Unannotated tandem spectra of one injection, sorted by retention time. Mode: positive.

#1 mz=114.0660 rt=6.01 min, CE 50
strong (>30%): 44.0495 114.0664

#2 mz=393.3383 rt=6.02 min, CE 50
strong (>30%): 322.2534
medium (5-30%): 60.9238 250.1573 251.1660

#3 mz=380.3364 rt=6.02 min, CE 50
strong (>30%): 74.1198 80.5206 83.1944 111.7555 178.4423 292.3426 295.4767

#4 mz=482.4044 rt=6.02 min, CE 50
strong (>30%): 89.0596 91.8634 189.9187 299.6765

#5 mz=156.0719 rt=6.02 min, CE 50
strong (>30%): 60.0565 63.0174 109.0630
medium (5-30%): 138.0482

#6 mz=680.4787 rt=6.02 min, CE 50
strong (>30%): 83.0339 94.3913 183.8407 184.2883 292.4870 360.2409

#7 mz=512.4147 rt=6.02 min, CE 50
strong (>30%): 75.0872 149.8151 149.8336 150.1343 163.8957 213.9931 446.4846

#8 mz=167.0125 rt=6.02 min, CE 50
strong (>30%): 44.0328 52.4522 73.5894 111.2596

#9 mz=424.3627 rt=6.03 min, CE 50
strong (>30%): 62.1062 64.8086 76.5239 207.1459 310.5640

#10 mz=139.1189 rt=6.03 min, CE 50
strong (>30%): 92.1101
medium (5-30%): 70.0654 121.0399

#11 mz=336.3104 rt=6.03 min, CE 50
strong (>30%): 94.2017 105.6922 132.1234 314.7518

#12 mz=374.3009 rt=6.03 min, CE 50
strong (>30%): 89.0565 137.5804 348.8252

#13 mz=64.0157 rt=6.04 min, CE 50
strong (>30%): 42.8765 43.6007 53.7740 61.9743

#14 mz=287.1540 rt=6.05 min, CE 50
strong (>30%): 177.0677 180.0804
medium (5-30%): 58.9836 59.8891 74.9574 81.0700 129.1028 143.0061 234.9984

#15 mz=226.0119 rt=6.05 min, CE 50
strong (>30%): 51.5376 55.1924 163.2795 177.2525

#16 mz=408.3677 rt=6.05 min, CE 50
strong (>30%): 57.3496 172.1076 215.9636 218.3836

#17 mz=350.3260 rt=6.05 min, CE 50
strong (>30%): 57.0100 64.8713 73.5170 76.9740 93.2326 191.4400 307.0909

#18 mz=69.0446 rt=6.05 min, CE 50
strong (>30%): 69.0447
medium (5-30%): 40.3586 49.7207

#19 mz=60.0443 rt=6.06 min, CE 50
strong (>30%): 43.0178 60.0443
weak (<5%): 42.0338 43.0371

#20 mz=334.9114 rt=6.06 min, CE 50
strong (>30%): 89.2890 89.2962 93.3996 128.3607 141.0040 142.0940 202.9133 214.6782 221.4232

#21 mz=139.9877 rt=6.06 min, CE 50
strong (>30%): 57.9345 116.9722 139.9880

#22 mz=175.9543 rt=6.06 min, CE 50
strong (>30%): 42.1316 50.1156 54.9202 58.0538 61.4181 64.3346 93.9016 163.5839

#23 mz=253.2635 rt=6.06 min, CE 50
strong (>30%): 253.2630
medium (5-30%): 54.2973 56.1355 57.7934 121.3244 123.2922

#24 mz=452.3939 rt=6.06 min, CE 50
strong (>30%): 66.9638 89.0597 132.9045 221.0462

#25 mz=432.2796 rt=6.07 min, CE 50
strong (>30%): 53.7007 61.2775 73.6027 76.3382 91.5650 104.1019 136.3038 139.6740 180.2449 185.4890 199.1871 336.8361

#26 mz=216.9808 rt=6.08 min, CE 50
strong (>30%): 59.1455 69.3617 87.1874 90.9037 110.1022 152.0725

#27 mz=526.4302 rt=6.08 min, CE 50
strong (>30%): 113.0518 129.9274 188.1929 422.1113

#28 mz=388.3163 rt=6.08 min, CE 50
strong (>30%): 56.5580 126.0196 152.4301 335.7260

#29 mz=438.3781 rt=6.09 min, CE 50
strong (>30%): 89.0599 105.3885 398.3438

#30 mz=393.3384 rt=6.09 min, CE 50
strong (>30%): 52.2186 83.0161 91.4247 94.6672 94.7324 290.5405 305.8021 323.2603

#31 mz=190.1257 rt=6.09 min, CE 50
strong (>30%): 45.6233 70.1353 107.6105 147.5222 154.3070 190.1260

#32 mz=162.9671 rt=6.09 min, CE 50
strong (>30%): 57.2592 80.0360 87.9583 156.7105

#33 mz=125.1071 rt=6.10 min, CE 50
strong (>30%): 125.1073
medium (5-30%): 87.8436

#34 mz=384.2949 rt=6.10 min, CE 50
strong (>30%): 50.3888 69.8954 75.4473 87.5089 121.7173 142.1112 164.2233 165.8268

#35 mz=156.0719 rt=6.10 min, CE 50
strong (>30%): 60.0565 63.0173 109.0632 138.0484
medium (5-30%): 77.0277 89.0549 91.0399 107.0654 156.0721
weak (<5%): 78.0670

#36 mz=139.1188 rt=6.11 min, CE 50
strong (>30%): 92.1104 121.0397
medium (5-30%): 123.9038

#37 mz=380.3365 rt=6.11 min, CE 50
strong (>30%): 71.0435 108.9847 136.1522 272.3155

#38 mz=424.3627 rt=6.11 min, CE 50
strong (>30%): 89.0597 90.9727 140.8853 154.0427 246.8592

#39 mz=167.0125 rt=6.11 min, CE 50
strong (>30%): 40.4347 44.2513 54.2057 79.6603 85.9974 86.2863

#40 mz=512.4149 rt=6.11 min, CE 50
strong (>30%): 67.7501 74.4797 89.0597 105.9291 119.8277 161.6273

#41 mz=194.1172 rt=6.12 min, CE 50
strong (>30%): 135.0440 194.1174
medium (5-30%): 58.0652 107.0494

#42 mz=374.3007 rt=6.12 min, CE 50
strong (>30%): 56.0230 58.0597 59.0808 65.9398 111.9193 117.0440 163.8946 167.0962 173.8596 190.8871 218.8273 237.1943 259.2996 301.2555

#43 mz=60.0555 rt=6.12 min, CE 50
strong (>30%): 60.0555
medium (5-30%): 43.0178 43.0290
weak (<5%): 42.0337

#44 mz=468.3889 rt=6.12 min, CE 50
strong (>30%): 63.4369 79.2173 89.0593 126.2420 133.2832 317.6737 453.9240

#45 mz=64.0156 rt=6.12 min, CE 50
strong (>30%): 52.1482

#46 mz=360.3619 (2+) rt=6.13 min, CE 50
strong (>30%): 91.0540 268.3004 360.3631
medium (5-30%): 90.5988 95.2224 109.9875 122.8542 143.9633 302.5644 436.2029

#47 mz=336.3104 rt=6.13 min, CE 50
strong (>30%): 51.6384 53.6894 75.7944 84.3295 108.8839 157.7049

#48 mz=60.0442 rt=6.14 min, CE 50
strong (>30%): 43.0178 43.0290 60.0444

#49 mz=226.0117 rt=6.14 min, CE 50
strong (>30%): 55.4196 56.8406 57.3680 62.0356 90.7421 106.7200 113.8521 120.6564 145.5605 203.3530

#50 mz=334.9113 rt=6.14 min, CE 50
strong (>30%): 72.9448 81.1921 102.1526 278.5499

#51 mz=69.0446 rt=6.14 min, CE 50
strong (>30%): 69.0446
medium (5-30%): 49.9097 60.5938

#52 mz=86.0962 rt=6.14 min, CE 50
strong (>30%): 49.6174 86.0964

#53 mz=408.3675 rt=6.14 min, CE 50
strong (>30%): 65.7820 69.3288 178.8514 261.3309

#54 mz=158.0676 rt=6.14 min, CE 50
strong (>30%): 41.7959 60.0564

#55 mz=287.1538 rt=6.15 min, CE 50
strong (>30%): 177.0673 180.0812
medium (5-30%): 75.0173 181.7848

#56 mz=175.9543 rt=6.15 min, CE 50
strong (>30%): 43.1787 49.7182 50.0477 59.2501 73.4989 80.3730

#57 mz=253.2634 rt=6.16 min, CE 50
strong (>30%): 253.2632
medium (5-30%): 51.9543 70.0155 91.1123 170.9904

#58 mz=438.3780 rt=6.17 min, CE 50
strong (>30%): 67.3646 69.0810 85.2254 89.0598 172.6029 389.7625

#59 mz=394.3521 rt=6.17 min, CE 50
strong (>30%): 68.3814 89.0601 167.7053 323.2561 373.7522

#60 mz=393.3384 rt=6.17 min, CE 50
strong (>30%): 322.2529
medium (5-30%): 56.9587 251.1660 312.2860

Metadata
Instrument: Thermo Orbitrap Exploris 240
Run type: blank
Project: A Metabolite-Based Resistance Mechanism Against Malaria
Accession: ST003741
